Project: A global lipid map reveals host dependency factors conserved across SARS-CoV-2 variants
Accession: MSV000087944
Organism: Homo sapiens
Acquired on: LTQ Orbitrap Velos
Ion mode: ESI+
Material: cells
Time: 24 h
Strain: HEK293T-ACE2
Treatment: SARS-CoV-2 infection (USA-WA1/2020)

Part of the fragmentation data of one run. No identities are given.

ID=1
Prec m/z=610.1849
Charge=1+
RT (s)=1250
149.0456,21
221.0855,33
239.0961,21
281.0523,15
285.0110,41
299.0632,26
355.0717,100
400.9863,16
415.0388,10
418.9969,9
//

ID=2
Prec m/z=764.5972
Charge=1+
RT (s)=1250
184.0742,100
185.0777,42
186.0786,46
187.0819,11
//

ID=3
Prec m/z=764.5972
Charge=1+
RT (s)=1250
183.9832,100
185.0028,50
186.0348,52
187.0450,9
//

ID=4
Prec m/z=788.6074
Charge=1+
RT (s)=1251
184.0742,100
185.0778,24
186.0788,10
//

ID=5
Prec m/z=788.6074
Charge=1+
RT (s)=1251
184.0433,100
185.0532,24
186.1125,11
745.4354,4
//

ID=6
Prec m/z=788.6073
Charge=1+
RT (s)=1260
184.0609,100
185.0305,29
186.0501,10
//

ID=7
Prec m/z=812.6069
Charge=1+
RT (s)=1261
184.0265,100
185.0155,31
186.0180,11
311.2211,10
//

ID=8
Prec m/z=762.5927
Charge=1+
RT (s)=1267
184.0302,100
185.0268,26
186.0460,8
378.2786,12
385.2235,6
744.5894,5
//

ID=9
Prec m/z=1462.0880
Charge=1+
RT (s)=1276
95.0862,5
109.1019,4
121.1023,4
265.2541,13
308.2969,6
339.2914,5
577.5214,92
603.5375,100
//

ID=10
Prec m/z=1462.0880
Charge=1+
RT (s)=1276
577.5441,66
603.5911,100
717.8242,15
718.5374,32
742.8433,4
744.3376,72
//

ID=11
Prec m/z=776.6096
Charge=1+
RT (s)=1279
184.0481,100
185.0383,28
186.0245,13
364.2391,22
387.3739,7
390.2476,24
413.2750,14
758.6686,12
//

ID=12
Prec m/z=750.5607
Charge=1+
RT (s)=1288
184.0472,100
185.0586,17
359.3289,6
364.3057,12
387.3287,6
390.2641,6
392.3054,13
626.6786,5
663.6668,8
732.5953,11
//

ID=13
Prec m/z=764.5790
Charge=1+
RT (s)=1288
361.2836,7
378.2869,100
387.3230,49
404.3171,24
746.6153,18
//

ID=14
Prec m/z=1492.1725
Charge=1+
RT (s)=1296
718.5426,86
732.5649,13
744.7293,7
748.6030,7
774.5277,100
788.5477,14
901.5874,4
957.5294,9
1432.8982,6
//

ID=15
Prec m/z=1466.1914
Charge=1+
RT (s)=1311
719.9773,17
720.6476,71
734.6418,12
746.5633,100
760.7462,15
903.7041,6
929.6935,8
1407.0770,6
//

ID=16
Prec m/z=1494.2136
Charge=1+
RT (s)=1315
746.6172,95
747.6317,100
748.6309,16
760.6737,15
761.6467,14
929.6313,7
930.6490,9
1434.0798,5
//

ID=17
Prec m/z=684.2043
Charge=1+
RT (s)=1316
149.0458,30
221.0858,37
225.0443,31
239.0965,25
285.0114,19
299.0636,19
341.0200,63
355.0724,70
359.0306,100
429.0914,44
//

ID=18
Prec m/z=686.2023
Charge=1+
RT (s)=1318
149.0455,46
221.0853,52
341.0190,53
343.0174,59
355.0715,60
357.0694,71
359.0299,92
360.0304,53
361.0278,100
431.0887,57
//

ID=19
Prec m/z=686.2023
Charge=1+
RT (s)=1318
341.0325,14
342.0391,8
343.0343,13
355.0708,12
356.0687,6
357.0510,14
428.5186,5
429.1416,45
430.1438,43
431.0918,100
//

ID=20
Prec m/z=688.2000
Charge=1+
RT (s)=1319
149.0455,36
343.0173,60
357.0695,75
359.0677,33
360.0302,38
361.0278,100
362.0279,45
363.0259,48
431.0887,40
433.0868,35
//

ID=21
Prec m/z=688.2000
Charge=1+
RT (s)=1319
343.0019,21
345.0143,8
357.0714,18
358.0714,13
359.0317,8
429.0758,14
430.1351,26
431.0628,100
432.0699,51
433.0511,76
//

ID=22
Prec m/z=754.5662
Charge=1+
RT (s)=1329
361.2796,19
362.2563,29
363.2624,16
392.3279,72
393.3088,100
394.2896,57
613.4810,7
736.6476,30
//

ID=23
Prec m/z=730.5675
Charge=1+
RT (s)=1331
339.2870,19
340.2830,27
341.2988,14
390.2694,69
391.2888,100
392.2860,53
589.5372,11
711.6483,14
712.6121,30
//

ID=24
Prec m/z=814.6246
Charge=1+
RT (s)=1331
184.0468,100
185.0690,24
186.0535,8
795.7460,6
796.8036,15
//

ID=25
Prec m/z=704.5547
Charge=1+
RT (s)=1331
340.2996,6
364.2788,10
365.2941,14
366.2791,8
563.5485,100
686.6179,8
//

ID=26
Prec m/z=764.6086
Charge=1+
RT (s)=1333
184.0198,100
185.0218,26
186.0758,10
//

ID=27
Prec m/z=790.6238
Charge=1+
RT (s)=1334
184.0174,100
185.0154,26
186.0387,10
406.3792,7
//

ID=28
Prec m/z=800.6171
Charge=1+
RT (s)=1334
184.0244,100
414.2604,12
507.2433,5
659.5744,14
677.6342,9
741.5218,26
756.8958,9
757.5570,99
782.0478,5
782.8829,6
//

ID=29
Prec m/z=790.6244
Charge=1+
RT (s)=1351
184.0173,100
185.0224,28
186.0724,10
385.2659,6
406.3083,12
772.5291,9
//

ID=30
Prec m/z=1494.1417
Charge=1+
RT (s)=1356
605.5685,63
606.5703,100
607.5576,37
745.8939,10
746.6548,43
747.6057,49
748.5607,23
//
